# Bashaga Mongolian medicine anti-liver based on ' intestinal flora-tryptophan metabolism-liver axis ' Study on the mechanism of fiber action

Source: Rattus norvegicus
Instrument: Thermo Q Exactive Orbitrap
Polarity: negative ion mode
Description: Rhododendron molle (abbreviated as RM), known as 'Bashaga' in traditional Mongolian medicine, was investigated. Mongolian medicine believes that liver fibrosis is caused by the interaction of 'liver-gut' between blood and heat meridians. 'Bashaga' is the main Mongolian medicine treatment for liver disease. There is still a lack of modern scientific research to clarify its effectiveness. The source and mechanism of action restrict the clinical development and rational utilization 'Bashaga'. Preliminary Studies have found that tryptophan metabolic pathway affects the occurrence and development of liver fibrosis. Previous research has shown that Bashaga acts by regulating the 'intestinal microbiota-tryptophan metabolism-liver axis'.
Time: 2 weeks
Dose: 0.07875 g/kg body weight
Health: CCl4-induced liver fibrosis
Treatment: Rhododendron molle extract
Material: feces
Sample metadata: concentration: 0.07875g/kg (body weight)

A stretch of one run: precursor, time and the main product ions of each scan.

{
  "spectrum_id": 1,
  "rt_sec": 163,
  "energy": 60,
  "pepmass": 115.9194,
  "peakList": {"99.9244": 100,"115.9192": 3,"97.9299": 3}
}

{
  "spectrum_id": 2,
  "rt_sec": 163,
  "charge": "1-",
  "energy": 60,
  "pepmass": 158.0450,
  "peakList": {"96.0440": 100,"82.0283": 52,"106.0066": 10,"64.0427": 8}
}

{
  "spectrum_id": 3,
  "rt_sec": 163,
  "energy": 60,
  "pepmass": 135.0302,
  "peakList": {"92.0240": 100,"65.0130": 35,"66.0084": 16,"135.0300": 10,"93.0271": 3}
}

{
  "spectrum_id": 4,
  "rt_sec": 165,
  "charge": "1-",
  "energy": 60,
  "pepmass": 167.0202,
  "peakList": {"79.9561": 100,"69.0079": 67,"124.0139": 18,"97.0032": 17,"61.9868": 12,"86.0598": 11,"74.0430": 10,"80.9631": 10}
}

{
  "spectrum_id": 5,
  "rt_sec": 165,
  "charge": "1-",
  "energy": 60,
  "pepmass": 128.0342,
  "peakList": {"73.1743": 100,"125.6790": 90,"55.2692": 74}
}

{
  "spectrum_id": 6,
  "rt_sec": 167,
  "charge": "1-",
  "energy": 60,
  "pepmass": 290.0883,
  "peakList": {"80.9637": 100,"79.9559": 65,"128.0338": 16,"61.9869": 9,"256.2234": 8,"58.0279": 6}
}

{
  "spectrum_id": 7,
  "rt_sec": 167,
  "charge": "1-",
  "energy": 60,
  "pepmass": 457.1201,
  "peakList": {"61.9870": 100,"75.0073": 93,"59.0123": 21,"139.0368": 14,"71.0121": 13,"58.0405": 13,"80.9636": 13}
}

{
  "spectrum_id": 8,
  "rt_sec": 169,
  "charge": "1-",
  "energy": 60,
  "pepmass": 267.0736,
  "peakList": {"108.0190": 100,"80.9637": 51,"79.9557": 36,"108.0442": 13,"133.0144": 9,"183.2013": 7,"265.0813": 7,"151.0246": 7}
}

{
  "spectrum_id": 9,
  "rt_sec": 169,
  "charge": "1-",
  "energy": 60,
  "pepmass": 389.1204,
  "peakList": {"79.9557": 100,"61.9869": 74,"262.9625": 67,"128.0348": 63,"98.9408": 55,"232.8472": 55}
}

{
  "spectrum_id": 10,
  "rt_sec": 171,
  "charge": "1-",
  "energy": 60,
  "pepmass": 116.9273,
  "peakList": {"99.9244": 100,"116.9272": 16,"100.9245": 9,"73.0281": 3}
}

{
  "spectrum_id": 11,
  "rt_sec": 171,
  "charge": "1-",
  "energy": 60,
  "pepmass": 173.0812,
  "peakList": {"57.0330": 100,"88.0391": 68,"92.3434": 47,"138.6306": 44,"64.1289": 41,"69.5424": 36,"53.6745": 34}
}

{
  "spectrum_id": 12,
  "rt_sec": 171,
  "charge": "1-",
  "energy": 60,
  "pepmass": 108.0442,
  "peakList": {"108.0440": 100,"78.9216": 43,"61.8884": 43,"92.9609": 41}
}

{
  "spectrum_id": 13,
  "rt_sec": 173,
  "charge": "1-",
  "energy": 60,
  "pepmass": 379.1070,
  "peakList": {"79.9559": 100,"61.9869": 15,"80.9637": 14,"76.9685": 8,"80.0803": 7,"214.9065": 6,"306.0956": 6,"85.8630": 6}
}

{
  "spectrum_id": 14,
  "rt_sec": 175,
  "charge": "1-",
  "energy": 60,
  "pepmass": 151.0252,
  "peakList": {"108.0189": 100,"65.9970": 21,"92.3414": 17,"122.2695": 11,"118.5834": 9,"68.5759": 8,"56.9388": 7}
}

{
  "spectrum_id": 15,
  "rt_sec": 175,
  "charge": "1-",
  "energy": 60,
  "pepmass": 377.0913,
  "peakList": {"80.9637": 100,"79.9558": 19,"61.9868": 6,"83.8934": 4,"160.9998": 4,"240.9129": 4,"135.1302": 4,"87.9609": 3}
}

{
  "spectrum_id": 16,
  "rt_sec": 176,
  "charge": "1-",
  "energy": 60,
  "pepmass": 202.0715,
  "peakList": {"61.9870": 100,"79.9558": 42,"60.8935": 23,"81.8791": 23,"59.0124": 20}
}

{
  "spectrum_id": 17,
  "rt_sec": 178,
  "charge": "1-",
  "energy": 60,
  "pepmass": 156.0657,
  "peakList": {"61.9868": 100,"92.3416": 52,"69.4567": 45,"74.0857": 42,"64.9053": 39}
}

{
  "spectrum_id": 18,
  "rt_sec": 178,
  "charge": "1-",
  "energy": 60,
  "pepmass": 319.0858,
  "peakList": {"80.9637": 100,"79.9560": 38,"61.9868": 25,"73.9863": 6,"148.0386": 6,"227.1121": 5,"234.1297": 5,"188.1557": 5,"82.0666": 5}
}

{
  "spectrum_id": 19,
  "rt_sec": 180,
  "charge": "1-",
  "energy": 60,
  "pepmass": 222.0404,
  "peakList": {"79.9559": 100,"61.9868": 63,"91.0176": 57,"108.0441": 29,"160.0400": 24,"132.0440": 17,"85.9287": 12}
}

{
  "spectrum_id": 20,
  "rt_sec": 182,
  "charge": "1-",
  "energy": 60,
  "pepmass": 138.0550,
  "peakList": {"102.7293": 100,"99.4769": 95,"53.5437": 93,"58.6357": 89}
}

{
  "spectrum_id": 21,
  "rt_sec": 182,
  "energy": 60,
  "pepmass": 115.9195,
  "peakList": {"99.9244": 100,"115.9195": 3}
}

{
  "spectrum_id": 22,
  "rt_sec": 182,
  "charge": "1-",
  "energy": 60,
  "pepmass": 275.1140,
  "peakList": {"80.9638": 100,"79.9559": 48,"188.1049": 10,"57.9457": 9,"194.2189": 9,"178.9111": 8,"86.8641": 8}
}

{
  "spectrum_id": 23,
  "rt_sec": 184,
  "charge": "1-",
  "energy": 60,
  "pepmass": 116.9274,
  "peakList": {"99.9244": 100,"116.9272": 13,"100.9245": 10}
}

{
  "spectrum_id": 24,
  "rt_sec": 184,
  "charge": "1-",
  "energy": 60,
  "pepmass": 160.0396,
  "peakList": {"61.9869": 100,"131.0363": 39,"160.0386": 26,"132.0439": 11,"102.1395": 6,"108.1112": 5}
}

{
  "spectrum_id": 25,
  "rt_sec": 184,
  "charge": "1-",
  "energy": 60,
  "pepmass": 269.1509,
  "peakList": {"79.9558": 100,"92.3418": 25,"171.1472": 21,"164.8483": 19,"79.3815": 19,"107.4724": 18,"238.4359": 18,"55.7568": 17,"156.5211": 17,"69.5346": 17,"66.6232": 16,"61.2412": 14}
}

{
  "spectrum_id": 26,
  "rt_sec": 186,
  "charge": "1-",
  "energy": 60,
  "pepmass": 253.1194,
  "peakList": {"79.9558": 100,"80.9636": 57,"96.9589": 56,"96.0439": 19,"66.0334": 16,"61.9869": 15,"117.0554": 15,"74.0042": 14}
}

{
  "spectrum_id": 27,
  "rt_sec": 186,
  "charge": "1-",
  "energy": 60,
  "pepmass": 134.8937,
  "peakList": {"65.0128": 100,"92.0240": 68,"134.8936": 44,"115.0544": 44,"109.0369": 43}
}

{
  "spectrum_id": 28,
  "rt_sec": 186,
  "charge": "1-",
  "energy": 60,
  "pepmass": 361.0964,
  "peakList": {"80.9637": 100,"79.9559": 47,"61.9867": 11,"127.8317": 11,"324.8443": 10,"118.0072": 10,"191.7785": 10,"119.8699": 9,"103.8683": 9,"168.2033": 9}
}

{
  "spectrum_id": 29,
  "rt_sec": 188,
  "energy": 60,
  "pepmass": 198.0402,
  "peakList": {"61.9869": 100,"82.0284": 49,"84.0442": 3,"108.0548": 3,"66.9861": 2}
}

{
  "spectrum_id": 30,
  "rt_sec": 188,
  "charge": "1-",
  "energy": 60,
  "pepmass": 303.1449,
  "peakList": {"80.9637": 100,"79.9560": 53,"61.9868": 6,"95.9612": 6,"52.9115": 5,"55.0837": 4}
}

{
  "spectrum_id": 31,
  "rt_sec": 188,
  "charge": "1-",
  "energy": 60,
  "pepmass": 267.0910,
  "peakList": {"79.9559": 100,"80.9636": 29,"92.3420": 16,"127.0750": 11,"81.8071": 7,"59.1359": 7,"71.3682": 7}
}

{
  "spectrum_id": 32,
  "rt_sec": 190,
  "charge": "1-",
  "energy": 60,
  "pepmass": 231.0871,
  "peakList": {"79.9557": 100,"94.0647": 55,"80.9637": 42,"59.0124": 16,"151.8384": 12,"187.8323": 10}
}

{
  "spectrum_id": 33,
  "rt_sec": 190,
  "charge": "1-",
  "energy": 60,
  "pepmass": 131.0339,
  "peakList": {"87.0437": 100,"87.9237": 76,"69.0332": 66,"61.9870": 59,"73.9768": 59,"69.9039": 58,"68.9473": 54}
}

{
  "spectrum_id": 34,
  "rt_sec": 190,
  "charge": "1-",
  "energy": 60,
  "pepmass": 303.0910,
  "peakList": {"80.9637": 100,"79.9558": 41,"59.0124": 3,"69.8847": 3,"57.0332": 3}
}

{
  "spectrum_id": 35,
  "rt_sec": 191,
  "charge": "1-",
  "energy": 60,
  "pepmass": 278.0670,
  "peakList": {"79.9558": 100,"80.9636": 26,"174.0547": 22,"139.0022": 21,"192.1338": 17,"254.7313": 16,"111.8636": 13}
}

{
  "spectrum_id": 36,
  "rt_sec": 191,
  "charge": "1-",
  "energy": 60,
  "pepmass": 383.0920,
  "peakList": {"80.9637": 100,"79.9558": 75,"61.9867": 20,"107.9587": 13,"70.0639": 11}
}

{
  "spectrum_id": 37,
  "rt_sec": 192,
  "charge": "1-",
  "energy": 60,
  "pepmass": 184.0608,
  "peakList": {"84.0437": 100,"59.0123": 98,"112.0388": 93,"124.0389": 55,"97.0156": 51,"66.0334": 34,"51.9216": 20}
}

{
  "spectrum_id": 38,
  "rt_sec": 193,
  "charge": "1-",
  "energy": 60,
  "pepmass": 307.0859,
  "peakList": {"96.9587": 100,"80.9637": 99,"79.9559": 86,"172.0629": 13,"107.0592": 12,"79.0272": 10,"59.9674": 8}
}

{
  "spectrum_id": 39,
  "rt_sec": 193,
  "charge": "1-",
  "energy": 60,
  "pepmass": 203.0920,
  "peakList": {"92.3421": 100,"79.9559": 57,"170.0926": 50,"62.4069": 48,"201.5347": 46,"95.8371": 45,"84.6686": 42}
}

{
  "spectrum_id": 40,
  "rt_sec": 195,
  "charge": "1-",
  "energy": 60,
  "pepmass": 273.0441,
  "peakList": {"79.9560": 100,"253.6660": 13,"256.5819": 12,"135.6069": 12,"84.2718": 12,"92.3412": 12,"149.2871": 11,"94.6769": 11,"91.5734": 11,"53.0069": 9}
}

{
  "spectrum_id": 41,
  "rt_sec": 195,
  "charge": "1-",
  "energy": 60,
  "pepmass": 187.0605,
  "peakList": {"61.9869": 100,"141.8669": 24,"99.9243": 12,"122.8928": 3,"159.8779": 2,"71.0486": 2}
}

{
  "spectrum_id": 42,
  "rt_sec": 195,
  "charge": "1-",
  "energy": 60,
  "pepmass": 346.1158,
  "peakList": {"79.9560": 100,"80.9636": 65,"61.9867": 12,"281.1500": 12,"92.0490": 11,"116.8828": 10,"53.0733": 8}
}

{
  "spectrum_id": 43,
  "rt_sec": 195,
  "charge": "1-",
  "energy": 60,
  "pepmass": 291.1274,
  "peakList": {"80.9637": 100,"79.9560": 16}
}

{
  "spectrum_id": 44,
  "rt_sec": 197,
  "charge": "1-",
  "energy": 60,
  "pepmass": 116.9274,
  "peakList": {"99.9243": 100,"116.9271": 13,"100.9245": 10}
}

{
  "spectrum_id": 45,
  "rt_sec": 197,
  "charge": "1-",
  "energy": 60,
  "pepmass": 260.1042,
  "peakList": {"79.9560": 100,"80.9635": 23,"96.9585": 16,"108.0442": 13,"160.0388": 12,"78.0714": 11,"85.0281": 10,"53.9143": 10,"162.8363": 9}
}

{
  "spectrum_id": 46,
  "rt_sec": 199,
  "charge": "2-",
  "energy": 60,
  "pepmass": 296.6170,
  "peakList": {"79.9559": 100,"80.9636": 18,"92.3424": 8,"512.9540": 5,"280.6887": 5,"100.5302": 5,"174.1617": 4,"125.3650": 4,"113.5533": 4,"102.5902": 4}
}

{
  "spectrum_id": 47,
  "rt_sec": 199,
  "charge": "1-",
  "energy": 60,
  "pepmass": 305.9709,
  "peakList": {"160.0393": 100,"215.9750": 27,"79.9559": 22,"80.9637": 18,"159.0315": 12,"132.0442": 10,"119.0487": 9,"162.0550": 9,"147.0313": 8,"161.0426": 5,"217.9897": 4,"144.0443": 4,"118.0291": 3,"131.0364": 3,"134.0597": 3,"132.1505": 2,"124.8499": 2}
}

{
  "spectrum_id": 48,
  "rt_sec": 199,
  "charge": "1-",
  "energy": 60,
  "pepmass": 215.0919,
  "peakList": {"122.8930": 100,"61.9869": 83,"144.0078": 27,"79.9558": 4,"148.9583": 3,"165.1164": 3,"130.8519": 3,"111.0766": 3}
}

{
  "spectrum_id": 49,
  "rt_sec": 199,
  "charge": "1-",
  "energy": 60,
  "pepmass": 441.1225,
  "peakList": {"79.9559": 100,"80.9636": 24,"299.9865": 4,"61.9868": 4,"338.3786": 3,"65.9787": 3,"66.0202": 3}
}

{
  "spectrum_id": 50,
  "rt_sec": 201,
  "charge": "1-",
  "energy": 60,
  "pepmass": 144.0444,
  "peakList": {"92.3430": 100,"144.0444": 52,"108.5140": 49,"130.3083": 48,"115.9189": 45,"134.1874": 43,"106.6608": 43,"94.5376": 42,"91.0204": 42,"111.6532": 42,"134.6372": 42,"72.8149": 37,"82.5629": 35,"55.3644": 32,"57.1148": 31}
}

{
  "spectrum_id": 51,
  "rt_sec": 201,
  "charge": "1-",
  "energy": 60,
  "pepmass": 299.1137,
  "peakList": {"79.9558": 100,"80.9636": 86,"92.3419": 34,"168.3501": 25,"97.0643": 23,"78.5208": 20,"76.1355": 19,"55.2006": 17}
}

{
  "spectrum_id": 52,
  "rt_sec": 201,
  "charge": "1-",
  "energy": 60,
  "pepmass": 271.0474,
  "peakList": {"80.9637": 100,"92.3438": 84,"123.0075": 81,"79.9559": 68,"93.2328": 55,"165.2251": 55,"146.2161": 52}
}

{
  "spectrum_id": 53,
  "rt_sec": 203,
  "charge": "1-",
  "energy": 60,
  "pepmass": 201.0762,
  "peakList": {"61.9869": 100,"81.0330": 10,"99.9242": 10,"123.8853": 10,"79.1101": 8,"83.0488": 7,"51.9259": 7}
}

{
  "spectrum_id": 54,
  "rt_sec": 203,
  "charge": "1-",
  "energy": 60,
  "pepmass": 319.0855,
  "peakList": {"79.9558": 100,"80.9636": 91,"286.1086": 20,"205.1843": 19,"202.1663": 18,"105.0265": 16,"90.9415": 15,"55.0438": 15}
}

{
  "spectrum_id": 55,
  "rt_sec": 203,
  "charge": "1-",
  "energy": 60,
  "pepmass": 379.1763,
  "peakList": {"79.9560": 100,"73.0280": 99,"80.9636": 90,"365.1100": 53,"79.0522": 42,"159.8285": 41,"61.9869": 39,"190.7698": 38,"68.9554": 35}
}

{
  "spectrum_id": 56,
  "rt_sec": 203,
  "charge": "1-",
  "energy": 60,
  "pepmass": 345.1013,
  "peakList": {"79.9558": 100,"80.9636": 54,"96.9587": 13,"211.0109": 9,"57.9319": 7}
}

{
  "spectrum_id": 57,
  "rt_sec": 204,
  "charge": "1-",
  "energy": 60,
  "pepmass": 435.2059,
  "peakList": {"96.9587": 100,"79.9558": 38,"107.1478": 23,"222.8367": 21,"302.2576": 21,"351.0350": 21,"223.1669": 20,"62.9909": 16}
}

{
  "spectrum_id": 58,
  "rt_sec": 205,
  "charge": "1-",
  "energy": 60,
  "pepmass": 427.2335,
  "peakList": {"80.9638": 100,"61.9868": 72,"79.9559": 71,"160.0414": 14,"139.0415": 13,"227.9000": 13,"66.0739": 12,"150.8262": 12}
}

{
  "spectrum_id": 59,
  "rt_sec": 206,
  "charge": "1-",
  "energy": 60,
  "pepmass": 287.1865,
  "peakList": {"80.9637": 100,"124.0514": 21,"83.0485": 20,"79.9558": 19,"151.1121": 17,"98.0358": 17,"123.0801": 16,"118.9022": 13,"118.8620": 12,"58.0107": 12}
}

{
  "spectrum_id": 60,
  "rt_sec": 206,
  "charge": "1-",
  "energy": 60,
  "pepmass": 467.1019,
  "peakList": {"79.9559": 100,"61.9870": 20,"80.9635": 10,"212.8144": 3,"152.0114": 2,"96.9588": 2,"195.2499": 2,"309.2063": 2}
}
